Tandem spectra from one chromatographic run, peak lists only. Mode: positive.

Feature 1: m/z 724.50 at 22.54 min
184.074 ... 92; 185.078 ... 11; 682.459 ... 18; 701.412 ... 16; 702.417 ... 9; 703.292 ... 20; 703.577 ... 100; 704.580 ... 66; 705.586 ... 23; 706.573 ... 9

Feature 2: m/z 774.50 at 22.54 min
184.074 ... 91; 185.077 ... 12; 756.558 ... 33; 757.558 ... 13; 758.569 ... 19; 760.587 ... 100; 761.587 ... 47; 762.584 ... 17; 768.576 ... 21; 769.568 ... 16

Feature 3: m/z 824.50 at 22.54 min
184.074 ... 37; 804.548 ... 16; 806.572 ... 100; 807.573 ... 52; 808.574 ... 25; 810.601 ... 26; 811.604 ... 15; 820.529 ... 50; 821.533 ... 25; 822.534 ... 14

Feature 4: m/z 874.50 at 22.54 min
355.067 ... 39; 356.067 ... 28; 371.099 ... 45; 601.513 ... 28; 851.247 ... 100; 852.242 ... 83; 853.245 ... 50; 854.249 ... 30; 871.173 ... 44; 872.180 ... 33

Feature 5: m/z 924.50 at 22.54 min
627.534 ... 32; 900.503 ... 42; 901.510 ... 100; 902.507 ... 52; 909.536 ... 42; 911.522 ... 61; 912.504 ... 36; 919.463 ... 37; 921.474 ... 51; 924.502 ... 65

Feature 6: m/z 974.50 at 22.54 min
741.548 ... 60; 820.539 ... 64; 951.548 ... 42; 951.671 ... 44; 956.459 ... 44; 961.478 ... 73; 963.477 ... 100; 964.496 ... 71; 965.463 ... 43; 966.491 ... 71

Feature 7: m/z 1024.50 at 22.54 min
741.527 ... 56; 742.538 ... 56; 820.531 ... 100; 844.529 ... 79; 1002.722 ... 65; 1005.731 ... 73; 1007.487 ... 73; 1009.366 ... 65; 1015.360 ... 49; 1017.977 ... 74

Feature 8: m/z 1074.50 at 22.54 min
741.530 ... 100; 742.535 ... 87; 820.536 ... 44; 911.418 ... 43; 1052.046 ... 53; 1052.306 ... 96; 1059.483 ... 69; 1061.642 ... 42; 1067.631 ... 62; 1068.632 ... 54

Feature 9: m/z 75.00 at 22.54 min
51.022 ... 6; 53.001 ... 14; 53.037 ... 7; 56.050 ... 6; 59.048 ... 100; 60.044 ... 70; 61.035 ... 14; 65.037 ... 7; 69.043 ... 31; 70.063 ... 7

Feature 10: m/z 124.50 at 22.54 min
58.064 ... 49; 59.048 ... 95; 65.037 ... 100; 73.063 ... 50; 77.037 ... 48; 108.080 ... 43; 109.009 ... 63; 118.085 ... 48; 121.027 ... 46; 122.096 ... 70

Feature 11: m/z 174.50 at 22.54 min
57.071 ... 11; 93.059 ... 6; 102.093 ... 17; 135.103 ... 6; 149.025 ... 23; 158.098 ... 11; 158.155 ... 100; 159.157 ... 17; 170.096 ... 10; 172.103 ... 8

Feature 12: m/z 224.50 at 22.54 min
67.055 ... 31; 81.071 ... 36; 95.086 ... 40; 149.024 ... 100; 163.151 ... 42; 173.134 ... 33; 175.150 ... 41; 193.163 ... 36; 205.160 ... 58; 219.179 ... 41

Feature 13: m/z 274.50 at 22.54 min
57.070 ... 5; 121.030 ... 3; 149.024 ... 100; 150.028 ... 12; 158.156 ... 4; 201.047 ... 4; 205.087 ... 7; 256.300 ... 4; 270.280 ... 28; 271.283 ... 9

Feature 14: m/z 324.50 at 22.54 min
185.117 ... 27; 263.237 ... 19; 281.247 ... 91; 282.250 ... 17; 303.285 ... 17; 307.261 ... 18; 312.357 ... 37; 313.272 ... 100; 314.274 ... 30; 315.250 ... 21

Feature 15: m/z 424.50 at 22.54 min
120.080 ... 55; 149.024 ... 29; 166.088 ... 94; 171.139 ... 63; 185.118 ... 49; 237.152 ... 40; 391.343 ... 100; 413.330 ... 36; 415.340 ... 44; 418.336 ... 54

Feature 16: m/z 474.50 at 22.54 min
133.085 ... 29; 239.147 ... 27; 415.351 ... 43; 433.366 ... 29; 435.368 ... 100; 436.365 ... 28; 452.394 ... 34; 465.355 ... 30; 469.386 ... 28; 471.306 ... 33

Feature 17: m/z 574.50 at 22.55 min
377.341 ... 72; 497.144 ... 29; 550.624 ... 85; 551.627 ... 45; 553.204 ... 51; 553.388 ... 50; 561.380 ... 30; 569.364 ... 100; 570.366 ... 46; 571.380 ... 40

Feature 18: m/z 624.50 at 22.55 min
355.068 ... 79; 601.514 ... 89; 602.530 ... 43; 603.534 ... 72; 609.453 ... 37; 610.183 ... 100; 611.182 ... 58; 612.179 ... 48; 613.477 ... 48; 615.459 ... 43

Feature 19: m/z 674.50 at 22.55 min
351.040 ... 13; 495.271 ... 25; 551.329 ... 30; 607.391 ... 33; 609.274 ... 30; 610.276 ... 14; 651.453 ... 22; 663.453 ... 100; 664.457 ... 48; 665.458 ... 17

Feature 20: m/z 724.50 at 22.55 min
184.073 ... 80; 185.075 ... 11; 682.454 ... 12; 701.408 ... 15; 702.407 ... 11; 703.291 ... 15; 703.574 ... 100; 704.292 ... 9; 704.580 ... 61; 705.584 ... 22

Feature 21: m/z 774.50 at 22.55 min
184.073 ... 97; 756.551 ... 28; 757.552 ... 17; 758.568 ... 22; 759.576 ... 13; 760.583 ... 100; 761.587 ... 50; 762.589 ... 18; 768.563 ... 14; 772.557 ... 13

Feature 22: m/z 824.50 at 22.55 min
184.073 ... 30; 804.557 ... 15; 806.570 ... 100; 807.574 ... 51; 808.576 ... 22; 810.602 ... 25; 811.611 ... 15; 820.526 ... 54; 821.528 ... 29; 822.528 ... 18

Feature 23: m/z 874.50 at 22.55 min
355.071 ... 42; 356.074 ... 26; 371.106 ... 28; 372.107 ... 27; 851.259 ... 100; 852.253 ... 82; 853.252 ... 44; 854.262 ... 28; 871.183 ... 54; 872.181 ... 36

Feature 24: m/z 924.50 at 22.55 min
625.514 ... 34; 627.538 ... 43; 900.505 ... 52; 901.511 ... 100; 902.509 ... 82; 903.513 ... 36; 904.576 ... 40; 911.489 ... 76; 921.475 ... 36; 924.506 ... 67

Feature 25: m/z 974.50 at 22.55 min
820.533 ... 45; 844.542 ... 37; 957.465 ... 35; 961.470 ... 38; 962.462 ... 41; 963.483 ... 100; 964.477 ... 40; 966.477 ... 49; 968.630 ... 37; 970.340 ... 43

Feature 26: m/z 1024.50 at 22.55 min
741.533 ... 100; 1002.670 ... 73; 1003.206 ... 58; 1005.490 ... 40; 1005.618 ... 66; 1006.625 ... 42; 1009.668 ... 52; 1013.684 ... 40; 1013.985 ... 42; 1020.440 ... 37

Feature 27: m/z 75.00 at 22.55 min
51.023 ... 4; 53.001 ... 9; 53.038 ... 9; 59.050 ... 100; 60.045 ... 55; 61.040 ... 11; 62.033 ... 4; 65.039 ... 5; 69.044 ... 24; 70.065 ... 10

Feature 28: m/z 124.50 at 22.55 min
59.048 ... 100; 60.044 ... 34; 65.039 ... 67; 73.064 ... 33; 93.057 ... 31; 107.072 ... 34; 108.078 ... 31; 109.011 ... 37; 118.085 ... 36; 122.095 ... 81

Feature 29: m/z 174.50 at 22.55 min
57.069 ... 8; 73.064 ... 6; 93.058 ... 7; 102.090 ... 15; 149.022 ... 22; 152.146 ... 6; 158.153 ... 100; 159.157 ... 17; 170.097 ... 11; 172.102 ... 7

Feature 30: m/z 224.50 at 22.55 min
55.054 ... 35; 67.055 ... 34; 81.069 ... 39; 95.086 ... 47; 149.024 ... 100; 163.149 ... 31; 175.148 ... 77; 193.160 ... 32; 205.160 ... 62; 219.176 ... 31

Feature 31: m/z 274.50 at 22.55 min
57.069 ... 5; 121.026 ... 4; 149.022 ... 100; 150.024 ... 13; 158.153 ... 5; 201.042 ... 3; 205.085 ... 7; 256.293 ... 7; 270.279 ... 29; 271.281 ... 7

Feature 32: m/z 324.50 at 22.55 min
185.116 ... 19; 241.181 ... 21; 245.225 ... 19; 263.233 ... 25; 281.247 ... 86; 282.248 ... 21; 303.287 ... 27; 312.359 ... 43; 313.273 ... 100; 314.273 ... 23

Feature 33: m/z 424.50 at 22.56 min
120.082 ... 58; 166.087 ... 82; 171.139 ... 69; 185.116 ... 44; 237.150 ... 47; 391.343 ... 100; 413.326 ... 47; 415.339 ... 62; 417.333 ... 36; 418.331 ... 71

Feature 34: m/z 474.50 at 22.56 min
133.086 ... 38; 415.352 ... 54; 433.368 ... 59; 435.370 ... 100; 452.395 ... 42; 457.345 ... 47; 465.352 ... 38; 468.285 ... 38; 469.386 ... 59; 471.314 ... 41

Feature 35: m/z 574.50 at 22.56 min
377.341 ... 71; 378.344 ... 28; 497.147 ... 41; 550.630 ... 74; 551.626 ... 52; 553.212 ... 67; 569.363 ... 100; 569.428 ... 28; 570.368 ... 40; 571.363 ... 29

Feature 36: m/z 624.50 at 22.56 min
355.070 ... 62; 601.517 ... 87; 602.517 ... 46; 603.530 ... 68; 605.413 ... 50; 607.415 ... 56; 609.461 ... 38; 610.184 ... 100; 611.183 ... 52; 612.181 ... 41

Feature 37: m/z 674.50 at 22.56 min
351.043 ... 13; 495.270 ... 24; 551.331 ... 31; 607.394 ... 38; 608.394 ... 19; 609.277 ... 24; 651.458 ... 18; 663.457 ... 100; 664.460 ... 52; 665.461 ... 15

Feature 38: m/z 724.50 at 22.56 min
184.073 ... 82; 185.076 ... 9; 682.452 ... 9; 701.407 ... 16; 703.290 ... 16; 703.575 ... 100; 704.290 ... 9; 704.579 ... 60; 705.586 ... 20; 706.570 ... 9

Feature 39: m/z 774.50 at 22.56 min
184.073 ... 93; 756.550 ... 29; 757.552 ... 15; 758.564 ... 23; 760.586 ... 100; 761.589 ... 48; 762.589 ... 16; 768.572 ... 26; 769.572 ... 12; 770.530 ... 15

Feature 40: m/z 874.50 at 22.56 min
355.070 ... 44; 356.069 ... 31; 371.102 ... 43; 372.103 ... 30; 851.254 ... 96; 852.248 ... 100; 853.246 ... 55; 854.243 ... 39; 871.179 ... 28; 872.177 ... 27

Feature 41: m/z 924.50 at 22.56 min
625.514 ... 42; 627.540 ... 54; 901.515 ... 100; 902.520 ... 73; 908.524 ... 43; 909.551 ... 50; 911.479 ... 73; 912.486 ... 43; 913.508 ... 51; 924.513 ... 70

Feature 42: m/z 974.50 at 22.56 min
845.541 ... 37; 950.544 ... 61; 954.406 ... 43; 957.638 ... 38; 961.469 ... 78; 962.494 ... 37; 963.471 ... 100; 964.497 ... 52; 965.484 ... 48; 972.647 ... 48

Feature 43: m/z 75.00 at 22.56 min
51.024 ... 11; 53.002 ... 12; 53.040 ... 12; 55.055 ... 11; 58.030 ... 7; 59.049 ... 100; 60.044 ... 82; 61.038 ... 23; 69.044 ... 25; 70.065 ... 9

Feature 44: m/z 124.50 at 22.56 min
59.050 ... 100; 60.046 ... 48; 65.040 ... 90; 77.039 ... 67; 93.058 ... 62; 108.083 ... 46; 109.012 ... 57; 109.077 ... 43; 118.089 ... 65; 122.097 ... 70

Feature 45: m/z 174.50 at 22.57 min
57.069 ... 10; 93.061 ... 9; 102.090 ... 14; 135.103 ... 8; 149.024 ... 20; 158.100 ... 8; 158.155 ... 100; 159.158 ... 16; 170.097 ... 15; 172.105 ... 8

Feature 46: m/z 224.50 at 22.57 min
67.053 ... 32; 81.069 ... 42; 95.085 ... 62; 149.023 ... 100; 163.148 ... 46; 173.131 ... 39; 175.147 ... 53; 181.158 ... 35; 205.157 ... 52; 209.152 ... 37

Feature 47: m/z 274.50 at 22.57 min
57.069 ... 5; 121.029 ... 3; 149.023 ... 100; 150.026 ... 13; 158.153 ... 5; 201.046 ... 4; 205.088 ... 7; 256.300 ... 5; 270.280 ... 31; 271.282 ... 8

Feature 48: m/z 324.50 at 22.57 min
95.085 ... 17; 185.117 ... 27; 253.252 ... 18; 263.239 ... 21; 281.248 ... 77; 303.292 ... 25; 307.261 ... 17; 312.364 ... 31; 313.273 ... 100; 314.279 ... 21

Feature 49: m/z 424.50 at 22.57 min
120.081 ... 61; 166.086 ... 80; 171.139 ... 56; 185.117 ... 54; 237.148 ... 69; 391.344 ... 100; 413.329 ... 43; 415.341 ... 76; 417.340 ... 42; 418.327 ... 100

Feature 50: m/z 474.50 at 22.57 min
133.087 ... 37; 415.349 ... 72; 433.367 ... 47; 435.369 ... 100; 452.389 ... 51; 455.338 ... 31; 457.347 ... 35; 468.288 ... 32; 469.387 ... 29; 471.307 ... 54

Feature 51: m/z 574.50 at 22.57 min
377.344 ... 100; 378.345 ... 29; 497.145 ... 41; 550.627 ... 89; 551.625 ... 61; 553.212 ... 83; 553.387 ... 34; 569.368 ... 94; 569.430 ... 32; 570.366 ... 48

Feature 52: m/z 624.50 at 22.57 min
355.071 ... 68; 601.522 ... 85; 602.515 ... 42; 603.540 ... 59; 604.535 ... 30; 609.458 ... 47; 610.185 ... 100; 611.184 ... 64; 612.185 ... 52; 615.480 ... 32

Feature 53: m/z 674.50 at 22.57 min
495.263 ... 26; 551.328 ... 32; 552.332 ... 17; 607.388 ... 42; 608.395 ... 19; 609.275 ... 26; 651.447 ... 18; 663.450 ... 100; 664.456 ... 55; 665.457 ... 19

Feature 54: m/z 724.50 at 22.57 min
184.072 ... 85; 185.076 ... 9; 682.456 ... 11; 701.407 ... 12; 702.412 ... 7; 703.290 ... 16; 703.573 ... 100; 704.577 ... 60; 705.580 ... 23; 706.572 ... 7

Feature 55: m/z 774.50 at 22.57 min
184.072 ... 95; 185.076 ... 14; 756.555 ... 28; 757.551 ... 21; 758.566 ... 23; 760.584 ... 100; 761.588 ... 55; 762.596 ... 19; 768.562 ... 22; 769.570 ... 14

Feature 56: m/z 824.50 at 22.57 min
184.074 ... 30; 804.550 ... 16; 806.570 ... 100; 807.575 ... 55; 808.578 ... 22; 810.600 ... 29; 811.603 ... 18; 820.526 ... 47; 821.532 ... 27; 822.536 ... 15

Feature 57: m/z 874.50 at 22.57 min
355.070 ... 42; 356.072 ... 24; 371.104 ... 35; 372.104 ... 28; 446.121 ... 25; 851.258 ... 100; 852.258 ... 83; 853.257 ... 50; 854.251 ... 29; 871.174 ... 27

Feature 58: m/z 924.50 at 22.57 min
901.511 ... 100; 902.524 ... 41; 903.536 ... 37; 908.518 ... 28; 909.543 ... 37; 910.546 ... 34; 911.467 ... 58; 920.458 ... 26; 921.488 ... 28; 924.505 ... 51

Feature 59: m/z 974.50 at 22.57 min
820.515 ... 33; 844.497 ... 53; 957.462 ... 34; 958.663 ... 59; 961.464 ... 100; 963.483 ... 66; 964.481 ... 86; 969.540 ... 31; 970.328 ... 30; 971.493 ... 47

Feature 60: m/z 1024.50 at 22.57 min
741.520 ... 68; 742.540 ... 72; 798.546 ... 44; 820.530 ... 64; 1004.636 ... 66; 1009.508 ... 58; 1010.540 ... 100; 1014.377 ... 75; 1017.713 ... 67; 1021.677 ... 42

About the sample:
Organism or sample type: Homo sapiens
Instrument: TripleTOF 5600+
Sample: method: SWATH positive mode; material: serum; clinical group: NASH without carcinoma
Title: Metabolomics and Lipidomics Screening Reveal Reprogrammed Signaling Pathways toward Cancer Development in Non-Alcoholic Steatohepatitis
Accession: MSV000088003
